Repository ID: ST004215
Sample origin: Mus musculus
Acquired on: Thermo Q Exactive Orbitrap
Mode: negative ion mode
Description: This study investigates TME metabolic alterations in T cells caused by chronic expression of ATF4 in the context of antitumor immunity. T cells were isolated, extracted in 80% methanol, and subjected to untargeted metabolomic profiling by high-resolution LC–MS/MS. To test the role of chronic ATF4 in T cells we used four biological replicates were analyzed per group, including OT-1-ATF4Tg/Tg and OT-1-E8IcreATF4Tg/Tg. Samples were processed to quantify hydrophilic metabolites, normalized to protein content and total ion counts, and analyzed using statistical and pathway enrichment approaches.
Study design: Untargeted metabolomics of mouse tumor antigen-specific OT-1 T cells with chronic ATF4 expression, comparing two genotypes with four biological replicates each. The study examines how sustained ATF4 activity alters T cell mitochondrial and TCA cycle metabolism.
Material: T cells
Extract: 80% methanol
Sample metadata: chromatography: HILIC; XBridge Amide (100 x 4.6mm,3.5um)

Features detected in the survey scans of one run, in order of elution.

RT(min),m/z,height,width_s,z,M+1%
12.00,141.0046,4.3e5,15,-,-
12.00,141.0308,2.6e5,8,-,-
12.00,82.0033,2.3e5,20,-,-
12.00,813.0197,2.2e5,31,-,-
12.00,554.0155,8.1e4,23,-,-
12.00,569.0071,7.9e4,28,-,-
12.03,223.3694,2.9e5,18,-,-
12.03,170.0436,2.0e5,56,-,-
12.03,87.0202,1.2e5,789,-,-
12.03,130.2432,1.2e5,20,-,-
12.03,650.0148,1.2e5,23,-,-
12.03,387.8261,7.8e4,16,-,-
12.06,210.0381,2.7e5,33,-,-
12.06,141.0025,2.6e5,18,-,-
12.06,222.6691,2.1e5,30,-,-
12.06,222.9287,1.6e5,33,-,-
12.06,623.9840,1.3e5,43,-,-
12.06,141.3693,1.2e5,36,-,-
12.06,132.0915,1.2e5,565,-,-
12.09,304.9994,1.7e5,16,-,-
12.09,246.0745,1.3e5,58,-,-
12.09,222.0982,1.2e5,755,-,-
12.09,204.0275,7.9e4,31,-,-
12.09,705.9900,6.8e4,10,-,-
12.09,265.0169,5.3e4,12,-,-
12.11,223.1101,1.8e5,51,-,-
12.11,376.0971,1.6e5,39,-,-
12.11,471.0086,1.4e5,48,-,-
12.11,259.1085,1.1e5,685,-,-
12.11,198.0381,8.0e4,13,-,-
12.11,773.0021,7.7e4,16,-,-
12.11,320.9710,7.3e4,16,-,-
12.11,173.0315,6.4e4,23,-,-
12.14,364.9792,1.7e5,54,-,-
12.14,142.9958,1.7e5,56,-,-
12.14,362.0813,9.8e4,10,-,-
12.14,553.9899,9.8e4,18,-,-
12.14,386.8227,6.3e4,20,-,-
12.17,694.0092,1.1e5,39,-,-
12.17,253.0924,6.3e4,10,-,-
12.20,82.0032,2.5e5,8,-,-
12.20,635.0169,2.4e5,48,-,-
12.20,144.0244,1.6e5,58,-,-
12.20,696.9929,1.4e5,46,-,-
12.20,169.0120,1.3e5,58,-,-
12.20,627.9781,1.2e5,35,-,-
12.20,586.9748,1.0e5,38,-,-
12.20,735.0089,9.0e4,36,-,-
12.20,79.4510,7.8e4,43,-,-
12.20,646.0205,6.2e4,12,-,-
12.22,141.0008,3.1e5,30,-,-
12.22,282.9755,2.4e5,53,-,-
12.22,200.9725,2.0e5,33,-,-
12.22,223.0579,9.5e4,31,-,-
12.22,305.1620,7.2e4,28,-,-
12.25,264.0158,2.4e5,56,-,-
12.25,157.0119,2.2e5,58,-,-
12.25,211.0588,1.7e5,31,-,-
12.25,143.0233,1.6e5,15,-,-
12.25,791.9870,1.5e5,20,-,-
12.25,123.0564,1.5e5,362,-,-
12.25,862.5134,1.4e5,16,-,-
12.25,213.0746,1.2e5,40,-,-
12.25,89.0470,8.8e4,28,-,-
12.25,663.0480,8.7e4,28,-,-
12.25,532.9821,8.0e4,28,-,-
12.25,762.9674,7.7e4,23,-,-
12.25,810.0290,6.7e4,25,-,-
12.25,182.0130,6.4e4,12,-,-
12.28,844.9691,1.1e5,16,-,-
12.31,304.4625,1.2e5,48,-,-
12.31,821.5096,1.2e5,23,-,-
12.31,226.0279,6.7e4,25,-,-
12.33,151.0612,3.4e5,673,-,-
12.33,222.6724,2.4e5,31,-,-
12.33,223.1080,1.8e5,13,-,-
12.33,698.5037,1.7e5,30,-,-
12.33,304.4678,1.6e5,18,-,-
12.33,155.0327,1.5e5,56,-,-
12.33,130.2438,9.7e4,21,-,-
12.33,717.0199,8.6e4,33,-,-
12.33,554.0406,8.4e4,26,-,-
12.33,113.0245,7.1e4,21,-,-
12.33,97.0264,7.0e4,30,-,-
12.36,717.0478,3.0e5,33,-,-
12.36,346.0196,2.5e5,49,-,-
12.36,499.0395,2.0e5,46,-,-
12.36,141.0395,1.8e5,12,-,-
12.36,510.0249,1.4e5,48,-,-
12.36,701.0266,1.3e5,30,-,-
12.36,120.0665,9.2e4,21,-,-
12.36,241.2168,7.7e4,12,-,-
12.39,140.9926,1.9e5,23,-,-
12.39,756.5482,1.9e5,18,-,-
12.39,141.0445,1.2e5,43,-,-
12.39,512.9863,6.4e4,20,-,-
12.42,444.9850,3.4e5,49,-,-
12.42,305.0086,3.3e5,44,-,-
12.42,223.3708,2.9e5,16,-,-
12.42,387.0524,2.7e5,39,-,-
